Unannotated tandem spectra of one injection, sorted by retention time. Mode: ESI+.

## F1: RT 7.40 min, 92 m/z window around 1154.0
942.353 → 100.0; 921.489 → 86.5; 883.448 → 75.6; 781.611 → 68.3; 993.612 → 57.8; 965.569 → 56.9; 947.471 → 56.4; 1144.504 → 55.1; 1150.420 → 51.8; 1000.376 → 51.5; 970.443 → 50.7; 959.254 → 50.4; 892.511 → 48.7; 1158.508 → 48.5; 865.480 → 47.9; 983.412 → 47.9; 493.198 → 47.5; 836.469 → 47.1

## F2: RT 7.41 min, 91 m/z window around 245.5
223.062 → 100.0; 269.956 → 71.4; 182.960 → 70.6; 223.985 → 56.5; 271.953 → 50.5; 281.049 → 48.2; 279.156 → 47.4; 149.020 → 44.5; 207.030 → 44.3; 217.104 → 38.4; 214.916 → 34.8; 267.062 → 34.2; 205.082 → 29.5; 141.954 → 27.3; 230.887 → 27.1; 208.940 → 26.9; 155.000 → 25.3; 190.931 → 23.7

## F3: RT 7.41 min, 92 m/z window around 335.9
281.046 → 100.0; 297.081 → 70.4; 301.137 → 35.3; 282.049 → 27.1; 299.067 → 26.7; 298.077 → 22.3; 308.085 → 15.4; 283.047 → 14.1; 355.065 → 12.0; 313.902 → 11.1; 371.099 → 10.2; 272.879 → 9.9; 258.863 → 8.6; 300.880 → 7.4; 371.314 → 7.4; 346.151 → 6.6; 259.864 → 6.1; 318.879 → 6.0

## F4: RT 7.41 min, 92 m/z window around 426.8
454.236 → 100.0; 441.795 → 90.5; 449.786 → 58.8; 443.798 → 58.1; 445.787 → 55.2; 413.806 → 54.6; 166.083 → 54.0; 371.791 → 53.1; 417.793 → 50.1; 430.883 → 47.3; 425.208 → 46.5; 421.321 → 41.5; 201.121 → 40.4; 447.541 → 39.2; 173.126 → 37.8; 400.788 → 36.9; 372.793 → 35.8; 399.343 → 35.6

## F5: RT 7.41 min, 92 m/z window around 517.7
441.800 → 100.0; 445.792 → 74.3; 442.800 → 33.1; 518.222 → 31.0; 556.246 → 29.6; 443.796 → 28.2; 446.792 → 25.5; 429.268 → 24.0; 263.137 → 23.2; 371.794 → 22.7; 459.812 → 20.7; 866.388 → 20.5; 510.230 → 20.3; 449.785 → 19.9; 132.099 → 18.2; 499.245 → 17.5; 443.166 → 16.3; 482.828 → 16.1

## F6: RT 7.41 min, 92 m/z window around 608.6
913.462 → 100.0; 643.852 → 74.2; 1060.535 → 53.3; 457.234 → 51.5; 644.348 → 49.1; 227.170 → 44.3; 150.054 → 42.1; 199.175 → 36.9; 816.421 → 32.7; 779.354 → 32.1; 834.406 → 32.0; 530.770 → 29.3; 120.079 → 28.7; 646.838 → 26.6; 1061.536 → 25.4; 993.509 → 23.3; 833.885 → 23.0; 647.373 → 22.5

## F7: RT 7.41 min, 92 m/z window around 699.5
710.317 → 100.0; 672.867 → 68.5; 129.102 → 56.5; 263.135 → 48.8; 680.853 → 44.8; 673.353 → 41.7; 711.327 → 37.2; 689.353 → 36.1; 681.340 → 35.9; 496.180 → 35.8; 1132.460 → 32.2; 906.359 → 28.8; 201.119 → 27.9; 215.134 → 27.8; 673.861 → 27.2; 1174.645 → 26.2; 187.141 → 25.8; 878.424 → 25.5

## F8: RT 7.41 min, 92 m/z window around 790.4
173.125 → 100.0; 791.439 → 99.7; 472.264 → 98.0; 449.232 → 76.7; 752.328 → 75.1; 1064.523 → 73.6; 201.118 → 67.5; 886.352 → 67.1; 881.411 → 64.6; 546.279 → 64.0; 120.080 → 63.2; 775.438 → 62.8; 166.085 → 62.3; 760.301 → 62.2; 998.462 → 61.1; 1130.523 → 59.6; 638.345 → 59.0; 724.511 → 58.5

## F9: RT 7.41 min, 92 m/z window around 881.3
1044.608 → 100.0; 1045.572 → 86.9; 865.387 → 86.2; 201.122 → 77.2; 303.219 → 73.7; 204.081 → 71.7; 173.125 → 70.6; 129.098 → 70.0; 991.521 → 69.2; 1157.488 → 66.5; 869.341 → 64.8; 773.649 → 63.4; 879.429 → 62.8; 804.551 → 62.4; 756.570 → 58.3; 733.529 → 57.3; 1178.474 → 55.9; 725.951 → 54.8

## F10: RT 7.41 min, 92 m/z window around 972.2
429.273 → 100.0; 997.475 → 74.3; 998.489 → 49.4; 1019.462 → 32.7; 866.390 → 27.4; 1110.553 → 23.9; 835.378 → 23.5; 937.502 → 22.5; 204.090 → 22.4; 138.052 → 20.0; 775.561 → 18.9; 833.893 → 18.5; 965.506 → 18.1; 738.399 → 17.9; 834.394 → 17.9; 1109.552 → 17.4; 227.099 → 16.6; 430.265 → 16.4

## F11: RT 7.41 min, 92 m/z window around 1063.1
877.385 → 100.0; 1045.566 → 93.6; 1028.384 → 92.8; 1020.465 → 88.6; 1089.516 → 83.6; 1077.489 → 83.1; 1089.482 → 79.6; 856.446 → 77.6; 1024.512 → 69.5; 204.089 → 68.9; 770.542 → 66.9; 201.121 → 66.7; 831.452 → 66.1; 168.066 → 65.5; 892.339 → 64.8; 890.853 → 64.8; 863.449 → 63.8; 863.540 → 63.8

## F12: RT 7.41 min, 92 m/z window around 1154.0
918.346 → 100.0; 1008.546 → 94.3; 949.430 → 91.5; 204.081 → 89.6; 874.428 → 87.8; 832.504 → 85.7; 751.543 → 81.4; 940.502 → 81.0; 901.396 → 79.2; 873.425 → 78.0; 1102.492 → 76.7; 792.502 → 74.3; 889.325 → 73.8; 865.567 → 72.8; 991.369 → 72.8; 979.453 → 72.3; 845.546 → 72.0; 953.323 → 71.3

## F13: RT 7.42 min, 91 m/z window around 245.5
223.062 → 100.0; 182.958 → 84.2; 223.986 → 77.4; 269.956 → 69.6; 281.048 → 66.9; 279.154 → 65.6; 149.021 → 58.8; 271.952 → 52.1; 207.030 → 50.8; 217.105 → 48.5; 267.060 → 41.8; 230.888 → 41.4; 239.089 → 40.4; 214.915 → 39.8; 205.084 → 38.3; 208.942 → 38.0; 141.957 → 37.9; 155.000 → 29.5

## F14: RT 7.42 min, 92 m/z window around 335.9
281.048 → 100.0; 297.079 → 58.1; 301.139 → 33.3; 282.049 → 30.8; 299.067 → 27.2; 345.816 → 20.5; 298.078 → 19.7; 283.043 → 15.2; 308.087 → 12.2; 313.902 → 11.0; 371.097 → 9.3; 355.067 → 8.7; 346.148 → 8.0; 258.859 → 6.5; 272.877 → 6.0; 371.317 → 5.9; 351.138 → 5.0; 331.912 → 4.7

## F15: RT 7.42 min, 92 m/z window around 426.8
454.231 → 100.0; 441.801 → 64.6; 454.566 → 64.0; 371.793 → 49.9; 445.796 → 43.7; 425.218 → 30.9; 549.290 → 28.3; 430.890 → 27.7; 432.884 → 27.2; 429.267 → 26.8; 449.787 → 26.1; 407.201 → 26.1; 459.554 → 25.9; 442.798 → 25.8; 450.791 → 25.7; 347.820 → 24.1; 386.804 → 23.8; 448.899 → 23.4

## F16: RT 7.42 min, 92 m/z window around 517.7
441.797 → 100.0; 445.794 → 79.7; 442.802 → 40.5; 518.217 → 38.6; 371.793 → 33.4; 510.232 → 32.5; 429.266 → 32.4; 443.798 → 32.3; 521.329 → 32.1; 132.098 → 26.5; 866.383 → 25.1; 446.793 → 24.1; 499.242 → 23.7; 556.246 → 22.8; 518.716 → 22.1; 459.810 → 19.5; 199.179 → 18.8; 541.224 → 18.4

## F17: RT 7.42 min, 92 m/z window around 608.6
834.400 → 100.0; 150.056 → 96.6; 833.882 → 61.5; 825.380 → 46.5; 833.916 → 36.0; 890.928 → 32.2; 1108.539 → 32.0; 643.848 → 28.7; 199.178 → 27.6; 890.427 → 27.5; 825.881 → 27.4; 891.452 → 23.6; 816.399 → 23.2; 845.393 → 22.4; 166.052 → 22.3; 994.518 → 21.7; 834.908 → 20.9; 913.472 → 20.8

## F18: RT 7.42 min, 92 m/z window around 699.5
672.862 → 100.0; 673.365 → 70.7; 657.366 → 64.6; 129.099 → 63.7; 680.846 → 58.1; 710.314 → 38.6; 661.864 → 38.5; 673.859 → 33.8; 1194.631 → 28.1; 681.342 → 27.2; 711.323 → 26.9; 187.139 → 25.1; 879.442 → 24.2; 991.528 → 23.1; 689.342 → 22.8; 662.376 → 22.3; 663.384 → 22.0; 1195.634 → 21.5

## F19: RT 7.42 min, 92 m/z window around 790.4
791.431 → 100.0; 449.236 → 97.9; 201.123 → 72.1; 417.226 → 67.1; 709.580 → 66.1; 760.292 → 59.2; 573.315 → 57.8; 867.957 → 55.3; 939.426 → 53.5; 775.479 → 52.3; 754.301 → 51.6; 629.359 → 50.5; 1021.506 → 49.3; 674.510 → 48.8; 656.340 → 48.1; 527.317 → 47.8; 731.252 → 47.1; 615.085 → 46.6

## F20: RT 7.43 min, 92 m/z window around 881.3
1044.586 → 100.0; 605.300 → 78.9; 173.126 → 71.6; 830.359 → 71.6; 868.384 → 65.1; 834.391 → 63.8; 1108.547 → 55.2; 881.387 → 52.5; 816.366 → 52.1; 204.087 → 52.0; 847.371 → 51.5; 858.400 → 50.2; 825.879 → 47.6; 791.457 → 46.6; 201.125 → 46.0; 714.567 → 45.8; 129.102 → 45.0; 907.451 → 44.9

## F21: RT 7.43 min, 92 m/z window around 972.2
1108.558 → 100.0; 429.263 → 90.1; 825.383 → 83.8; 345.103 → 81.3; 997.473 → 75.0; 834.390 → 74.0; 458.189 → 68.0; 1019.459 → 66.4; 1109.544 → 62.3; 937.484 → 56.5; 465.282 → 51.3; 998.487 → 44.5; 833.909 → 42.4; 975.949 → 42.2; 1020.469 → 40.2; 1191.582 → 39.6; 825.883 → 39.3; 826.380 → 38.5

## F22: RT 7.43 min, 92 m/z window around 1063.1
818.416 → 100.0; 1020.479 → 98.9; 1106.457 → 86.4; 989.467 → 81.7; 138.052 → 80.0; 855.496 → 75.9; 979.462 → 75.0; 858.395 → 70.2; 817.516 → 68.6; 204.083 → 68.3; 1044.590 → 67.8; 922.349 → 66.7; 908.361 → 63.2; 997.492 → 63.1; 899.372 → 62.9; 956.249 → 61.8; 842.382 → 60.9; 838.557 → 60.7

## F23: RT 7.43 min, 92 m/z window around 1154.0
924.938 → 100.0; 1061.266 → 91.8; 911.364 → 85.1; 204.083 → 77.1; 904.385 → 70.7; 852.527 → 68.6; 990.414 → 66.5; 985.523 → 66.4; 958.735 → 65.4; 794.541 → 59.6; 779.632 → 59.0; 968.306 → 58.4; 951.428 → 58.0; 946.483 → 57.8; 936.384 → 57.5; 885.035 → 55.9; 974.940 → 55.0; 961.577 → 54.6

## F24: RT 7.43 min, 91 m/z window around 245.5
223.062 → 100.0; 182.958 → 53.5; 223.986 → 53.4; 149.020 → 40.6; 281.047 → 40.2; 267.059 → 37.3; 207.030 → 34.6; 214.914 → 34.4; 279.156 → 32.7; 205.083 → 32.3; 271.953 → 29.6; 269.957 → 29.4; 208.941 → 28.1; 217.105 → 27.7; 246.858 → 24.4; 141.956 → 24.1; 230.885 → 23.1; 239.084 → 22.8

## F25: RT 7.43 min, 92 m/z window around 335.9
281.048 → 100.0; 297.080 → 71.8; 301.137 → 43.1; 282.047 → 29.6; 315.139 → 27.4; 298.081 → 19.0; 283.042 → 18.0; 317.133 → 15.9; 345.811 → 14.8; 120.078 → 14.6; 313.904 → 13.8; 308.087 → 13.7; 299.057 → 13.4; 299.076 → 13.0; 292.132 → 11.2; 182.078 → 10.9; 262.116 → 10.5; 136.074 → 9.1

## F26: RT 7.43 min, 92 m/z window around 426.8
454.239 → 100.0; 388.219 → 61.4; 449.783 → 46.0; 371.799 → 45.4; 459.567 → 42.7; 441.798 → 42.3; 399.342 → 41.6; 221.124 → 41.3; 445.791 → 40.1; 459.881 → 39.2; 454.578 → 38.9; 527.310 → 36.3; 433.695 → 35.4; 454.558 → 34.1; 407.191 → 32.2; 454.897 → 32.0; 388.726 → 30.9; 417.800 → 28.1

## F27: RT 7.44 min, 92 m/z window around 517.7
521.331 → 100.0; 295.163 → 48.0; 227.172 → 43.6; 340.256 → 29.7; 522.331 → 29.6; 199.177 → 14.6; 441.800 → 14.0; 445.792 → 9.7; 296.165 → 7.6; 228.175 → 5.9; 341.257 → 5.5; 518.212 → 5.3; 442.797 → 4.4; 523.334 → 4.3

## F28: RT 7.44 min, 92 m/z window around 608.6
833.892 → 100.0; 834.392 → 88.2; 150.055 → 73.9; 629.264 → 60.8; 368.154 → 41.1; 890.931 → 41.1; 834.886 → 40.4; 890.427 → 39.5; 825.379 → 36.9; 845.377 → 24.0; 825.878 → 22.7; 1108.542 → 21.6; 656.280 → 20.9; 166.049 → 20.9; 262.116 → 20.4; 630.271 → 19.6; 448.194 → 19.5; 605.300 → 19.3

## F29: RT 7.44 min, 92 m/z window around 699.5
672.858 → 100.0; 673.358 → 67.1; 657.361 → 66.9; 129.100 → 47.7; 680.841 → 40.3; 661.868 → 38.7; 199.176 → 31.5; 681.338 → 29.2; 853.378 → 27.6; 852.862 → 27.5; 662.370 → 23.4; 110.067 → 22.7; 654.336 → 22.1; 1194.623 → 21.0; 1110.567 → 20.8; 664.291 → 19.4; 673.856 → 19.3; 853.874 → 18.8

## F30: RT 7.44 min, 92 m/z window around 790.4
417.229 → 100.0; 775.436 → 97.9; 791.427 → 81.9; 528.308 → 76.7; 527.321 → 76.7; 825.396 → 75.0; 472.267 → 66.0; 836.031 → 64.9; 813.408 → 62.3; 656.347 → 62.2; 565.281 → 62.1; 504.255 → 61.3; 834.385 → 59.6; 718.385 → 58.5; 881.390 → 57.7; 807.373 → 55.2; 797.413 → 53.1; 739.696 → 52.8

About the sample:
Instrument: TripleTOF 6600
